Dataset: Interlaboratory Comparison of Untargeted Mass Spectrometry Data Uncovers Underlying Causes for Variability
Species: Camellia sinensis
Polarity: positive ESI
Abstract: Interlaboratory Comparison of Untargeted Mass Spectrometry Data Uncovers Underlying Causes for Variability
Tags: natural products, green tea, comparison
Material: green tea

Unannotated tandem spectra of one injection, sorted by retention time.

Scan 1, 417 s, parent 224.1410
58.0647 = 3
60.0811 = 3
79.0550 = 7
91.0552 = 3
93.0707 = 22
94.0748 = 5
98.9633 = 2
100.1149 = 2
101.9504 = 30
121.0647 = 28
141.9336 = 2
142.9783 = 5
143.9590 = 2
165.0557 = 100
166.0604 = 9
207.0310 = 10
208.0368 = 3
209.0324 = 5

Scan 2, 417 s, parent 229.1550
58.0647 = 79
72.0786 = 58
83.0872 = 46
93.0683 = 33
95.0819 = 31
97.1017 = 72
102.9600 = 42
105.9390 = 91
112.0890 = 31
115.9629 = 47
116.1031 = 35
120.9935 = 31
127.0076 = 88
140.0011 = 40
145.8960 = 32
148.0862 = 59
149.0545 = 52
151.0440 = 41
162.1001 = 34
168.0918 = 59
171.0343 = 53
174.0966 = 39
174.1264 = 100
175.0734 = 56
180.0271 = 36
187.1467 = 80
188.9098 = 34
189.9332 = 52
190.0143 = 41
192.1702 = 45
202.0672 = 31
205.0519 = 36
212.1804 = 53
213.0795 = 47
213.9888 = 35
221.0896 = 49

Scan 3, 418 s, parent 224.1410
58.0651 = 2
60.0828 = 4
65.0017 = 3
77.0403 = 2
79.0548 = 7
83.0907 = 2
91.0525 = 4
93.0704 = 30
94.0738 = 4
99.9689 = 6
100.1126 = 13
101.9512 = 40
119.0448 = 4
119.0546 = 2
121.0645 = 36
138.9741 = 4
142.9803 = 9
165.0544 = 100
166.0598 = 15
207.0350 = 4
207.0495 = 3
208.0341 = 3

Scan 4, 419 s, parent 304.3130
55.0176 = 8
58.0657 = 11
91.0543 = 46
92.0642 = 17
100.1155 = 7
127.0396 = 8
135.0407 = 14
137.0633 = 7
139.0408 = 58
153.0589 = 7
164.9359 = 7
182.0519 = 8
184.8889 = 17
187.0657 = 14
193.0839 = 11
203.1818 = 9
207.1389 = 8
207.1674 = 9
212.2383 = 100
213.1686 = 9
213.2401 = 10
219.1778 = 13
220.9896 = 9
222.0812 = 7
223.0608 = 12
223.0977 = 12
224.1144 = 7
225.0863 = 7
235.1168 = 11
248.9773 = 14
259.2228 = 9
261.8654 = 8
263.2195 = 20
284.1548 = 9

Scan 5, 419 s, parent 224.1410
58.0635 = 4
60.0814 = 3
79.0561 = 6
93.0705 = 28
94.0737 = 3
95.0809 = 2
99.9696 = 4
100.1150 = 5
101.9507 = 32
119.0489 = 3
121.0655 = 33
122.0693 = 3
137.9665 = 2
142.9729 = 7
165.0554 = 100
166.0572 = 10
182.9634 = 5
208.0325 = 2

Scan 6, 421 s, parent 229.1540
58.0639 = 64
77.0445 = 29
101.9606 = 26
105.9431 = 44
114.0980 = 25
134.0736 = 25
135.9684 = 47
140.0335 = 26
142.9495 = 38
143.9342 = 34
144.1317 = 30
147.0876 = 19
148.0860 = 65
149.0151 = 27
156.1015 = 23
157.0389 = 19
163.0472 = 23
168.1041 = 54
171.0441 = 100
174.0977 = 28
174.1257 = 33
174.8954 = 23
185.8677 = 55
187.1524 = 23
189.1132 = 62
201.0524 = 22
212.2391 = 32
215.0823 = 23
216.0966 = 59

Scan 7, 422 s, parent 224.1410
60.0810 = 2
79.0556 = 6
91.0520 = 2
93.0702 = 45
94.0722 = 4
99.9694 = 2
100.1117 = 5
101.9499 = 38
119.0478 = 4
121.0651 = 22
137.9658 = 3
141.9362 = 5
142.9805 = 3
143.1170 = 2
144.1349 = 2
165.0348 = 2
165.0552 = 100
166.0576 = 9
167.0603 = 2
182.9487 = 3
182.9645 = 3

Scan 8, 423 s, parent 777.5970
81.0313 = 19
184.0743 = 100
240.7721 = 14
308.0834 = 17
319.0854 = 25
332.8466 = 14
339.2979 = 16
343.1350 = 30
359.1039 = 30
368.2301 = 17
442.0824 = 17
495.3989 = 16
496.2810 = 18
506.7317 = 30
552.6660 = 14
575.0294 = 15
595.3783 = 13
606.4863 = 25
607.4860 = 44
617.0571 = 24
631.0859 = 17
649.2845 = 16
651.9308 = 14
652.9518 = 38
659.9722 = 20
676.0211 = 16
678.4317 = 14
692.9963 = 13
695.3480 = 17
697.3148 = 15
733.3740 = 35
758.5735 = 48
758.9374 = 33
761.5088 = 18
763.2952 = 24
763.7573 = 21

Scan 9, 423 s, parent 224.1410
58.0664 = 4
79.0545 = 7
91.0534 = 3
93.0709 = 40
99.9685 = 4
100.1113 = 7
101.9511 = 36
119.0494 = 5
120.0516 = 3
121.0650 = 41
122.0691 = 3
137.9646 = 4
142.9789 = 4
144.1392 = 2
165.0550 = 100
165.0786 = 5
166.0597 = 15
182.9582 = 3

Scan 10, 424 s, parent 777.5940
127.1160 = 20
164.0704 = 22
170.0540 = 15
184.0728 = 100
260.2384 = 24
269.1708 = 15
323.3216 = 19
351.2413 = 15
455.1959 = 15
465.0877 = 15
466.3665 = 20
477.3954 = 14
478.3931 = 18
518.1939 = 22
564.0382 = 15
589.3589 = 23
590.1456 = 16
606.0821 = 20
615.4922 = 15
631.0341 = 14
636.5799 = 20
661.7366 = 16
663.4789 = 19
675.2623 = 16
679.2732 = 19
758.5680 = 23

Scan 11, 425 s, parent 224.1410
79.0563 = 8
91.0533 = 4
93.0705 = 28
99.9659 = 3
100.1134 = 4
101.9507 = 28
121.0657 = 32
122.0690 = 4
123.0068 = 3
137.9660 = 4
142.9775 = 6
165.0553 = 100
166.0586 = 8
166.0688 = 2
182.9619 = 4

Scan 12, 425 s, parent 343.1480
85.1009 = 4
88.0782 = 5
106.0872 = 7
109.8808 = 5
135.1220 = 3
136.1094 = 6
139.0039 = 3
165.0530 = 4
180.0750 = 3
180.1482 = 3
184.0582 = 5
211.2083 = 18
212.2041 = 3
222.9721 = 9
231.1630 = 5
240.2319 = 100
241.2253 = 11
241.2382 = 12
249.1757 = 4
267.1862 = 4
279.1110 = 3
282.2824 = 8
282.8471 = 3
283.0838 = 5
283.2673 = 3
303.2524 = 6
305.2527 = 5
306.2558 = 4
325.2075 = 3
336.1597 = 6
